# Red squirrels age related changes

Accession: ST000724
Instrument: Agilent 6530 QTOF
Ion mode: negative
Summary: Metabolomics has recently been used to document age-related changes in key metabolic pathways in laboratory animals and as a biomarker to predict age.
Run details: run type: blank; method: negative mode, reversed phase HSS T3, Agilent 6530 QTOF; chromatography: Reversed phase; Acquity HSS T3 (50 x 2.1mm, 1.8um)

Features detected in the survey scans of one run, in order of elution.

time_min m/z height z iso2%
12.27 225.073 1.3e3 - -
12.27 421.062 2.0e3 - -
12.31 399.119 2.0e3 - -
12.32 697.266 1.5e3 - -
12.32 199.097 2.4e3 - -
12.33 299.104 3.0e3 1 -
12.39 357.111 1.2e3 1 -
12.40 583.257 5.5e3 - -
12.41 517.204 1.7e3 1 -
12.41 242.948 1.4e3 - -
12.42 584.260 1.9e3 - -
12.44 171.102 1.7e3 - -
12.46 349.201 1.3e3 - -
12.48 265.852 1.5e3 - -
12.49 219.845 1.5e3 - -
12.50 242.945 1.6e3 - -
12.51 360.103 3.4e3 - -
12.54 352.086 3.9e3 1 -
12.64 242.944 1.4e3 - -
12.65 201.114 1.3e3 - -
12.66 239.093 2.9e3 1 -
12.67 231.053 1.7e3 - -
12.67 239.091 2.7e3 1 -
12.72 245.081 2.3e3 - -
12.74 130.951 1.3e3 - -
12.75 220.942 1.4e3 - -
12.75 452.193 1.3e3 - -
12.81 219.847 1.9e3 - -
12.81 231.051 1.5e3 1 -
12.82 249.112 1.3e3 - -
12.83 259.816 1.3e3 - -
12.84 256.955 1.6e3 - -
12.85 162.839 4.2e3 1 -
12.85 267.846 1.5e3 - -
12.86 265.851 1.9e3 - -
12.87 221.843 1.3e3 - -
12.87 962.447 4.3e3 1 21
12.87 242.947 1.7e3 - -
12.96 248.963 1.3e3 - -
12.97 451.141 2.4e3 1 13
12.98 283.120 1.6e3 1 -
12.99 173.118 2.1e3 - -
13.00 384.157 7.4e3 1 -
13.00 224.062 1.4e3 - -
13.01 727.844 3.4e3 2 -
13.02 397.179 1.7e3 - -
13.02 407.206 1.5e3 - -
13.02 207.051 1.5e3 - -
13.08 269.104 1.8e3 - -
13.10 242.944 1.4e3 - -
13.10 246.076 1.3e3 - -
13.12 164.927 2.2e3 - -
13.13 183.103 1.9e3 - -
13.16 331.154 2.0e3 - -
13.17 445.207 1.7e3 1 -
13.17 201.113 4.9e3 - -
13.18 313.119 2.4e3 - -
13.19 283.119 4.8e3 1 -
13.20 508.278 3.6e3 1 -
13.21 325.067 1.5e3 - -
13.22 589.304 1.7e3 1 -
13.22 257.079 8.8e3 1 -
13.22 471.203 1.9e3 1 -
13.23 177.128 8.4e3 1 -
13.23 222.119 1.8e3 - -
13.24 289.106 3.1e3 1 -
13.24 357.098 1.7e3 - -
13.26 215.871 1.4e3 - -
13.27 530.165 2.2e3 - -
13.28 343.994 1.4e3 - -
13.28 200.129 5.3e3 - -
13.28 207.931 1.6e3 - -
13.30 591.318 1.6e3 - -
13.34 213.113 4.9e3 1 -
13.37 190.928 2.0e3 - -
13.40 437.055 3.7e3 - -
13.43 666.804 1.8e3 2 -
13.43 134.870 1.3e3 - -
13.44 190.939 2.0e3 - -
13.46 188.951 1.9e3 - -
13.47 385.169 2.8e3 - -
13.49 209.834 1.3e3 - -
13.50 413.200 1.7e3 - -
13.52 223.097 1.8e3 - -
13.53 190.932 1.7e3 - -
13.54 593.335 1.3e3 1 -
13.59 405.192 6.6e3 1 7
13.59 422.182 2.0e3 - -
13.59 134.866 1.8e3 - -
13.59 313.119 1.7e3 - -
13.60 367.130 2.4e3 - -
13.65 954.990 2.4e3 2 -
13.65 967.004 2.0e3 - -
13.66 213.113 2.3e3 - -
13.67 381.123 6.6e3 1 38
13.68 345.145 5.2e3 1 -
13.68 462.177 2.0e3 1 -
13.69 134.869 1.5e3 - -
13.69 209.834 1.3e3 - -
13.73 222.113 3.2e3 - -
13.75 185.118 1.6e3 - -
13.77 412.188 1.6e3 - -
13.77 242.948 1.4e3 - -
13.79 193.090 2.6e3 - -
13.83 246.905 4.6e3 1 36
13.83 244.908 4.8e3 - -
13.87 219.845 1.4e3 - -
13.87 259.816 1.2e3 - -
13.88 309.101 6.7e3 1 -
13.95 248.959 1.4e3 - -
13.97 207.929 1.3e3 - -
13.98 541.266 5.9e3 1 -
13.98 543.279 2.9e3 1 -
14.03 424.198 3.2e3 1 -
14.03 204.947 1.8e3 - -
14.04 509.239 1.7e3 1 -
14.05 225.111 2.8e3 - -
14.08 539.251 2.2e3 1 -
14.08 207.932 1.4e3 - -
14.08 229.144 1.3e3 - -
14.11 345.146 5.8e3 1 -
14.12 381.123 7.1e3 1 34
14.12 269.840 1.3e3 - -
14.13 219.847 1.8e3 - -
14.13 365.144 1.3e3 - -
14.13 134.866 1.8e3 - -
14.14 183.102 3.3e3 - -
14.15 431.228 1.8e3 1 -
14.17 609.254 2.2e3 1 -
14.18 387.184 1.6e3 1 -
14.21 313.119 8.0e3 1 -
14.22 177.128 1.3e3 - -
14.23 349.096 1.4e3 - -
14.23 265.852 1.7e3 - -
14.24 343.995 1.3e3 - -
14.26 171.082 2.5e3 1 -
14.29 600.284 2.6e3 1 16
14.30 397.061 1.9e3 1 -
14.31 411.185 3.4e3 - -
14.31 134.866 1.7e3 - -
14.32 464.191 1.3e3 - -
14.33 242.945 1.7e3 - -
14.34 213.114 2.0e3 - -
14.35 228.160 1.6e3 - -
14.36 507.210 2.6e3 1 -
14.36 520.167 1.5e3 - -
14.37 134.869 1.5e3 - -
14.38 253.108 4.0e3 - -
14.38 527.287 1.4e3 1 -
14.38 640.334 1.3e3 1 -
14.39 523.218 2.0e3 1 -
14.41 527.282 1.3e3 1 -
14.43 225.111 1.8e3 - -
14.43 331.119 1.6e3 - -
14.44 263.129 5.9e3 1 -
14.44 309.132 1.6e3 - -
14.45 207.931 1.3e3 - -
14.46 433.208 2.8e3 1 -
14.47 173.118 1.4e3 - -
14.48 130.948 2.4e3 - -
14.48 541.266 5.8e3 1 -
14.48 481.243 2.3e3 1 -
14.49 481.246 2.5e3 1 -
14.50 242.948 1.5e3 - -
14.51 387.184 6.4e3 1 -
14.54 479.228 1.4e3 1 -
14.55 134.869 1.4e3 - -
14.55 525.266 1.4e3 1 -
14.56 248.960 1.3e3 - -
14.57 378.101 1.9e3 - -
14.61 607.238 2.3e3 1 -
14.61 347.186 2.1e3 - -
14.61 597.209 1.3e3 1 34
14.63 349.096 2.1e3 - -
14.65 242.947 1.5e3 - -
14.66 437.162 1.6e3 1 -
14.72 180.103 6.5e3 1 -
14.77 525.270 8.1e3 1 10
14.78 134.865 1.5e3 - -
14.79 223.097 4.5e3 - -
14.83 207.931 1.5e3 - -
14.83 217.865 1.3e3 - -
14.83 221.114 1.3e3 - -
14.83 146.943 1.3e3 - -
14.84 481.244 6.7e3 1 7
14.84 190.928 2.2e3 - -
14.84 248.961 1.4e3 - -
14.86 221.844 1.3e3 - -
14.88 297.135 2.1e3 1 -
14.88 549.204 1.3e3 - -
14.90 541.265 4.1e3 1 14
14.92 227.130 1.7e3 - -
14.92 288.621 1.4e3 - -
14.93 402.213 3.0e3 1 -
14.94 211.133 1.4e3 - -
14.97 242.945 1.6e3 - -
15.03 541.266 5.2e3 1 10
15.03 427.182 1.6e3 - -
15.08 219.848 1.6e3 1 -
15.08 247.082 1.3e3 - -
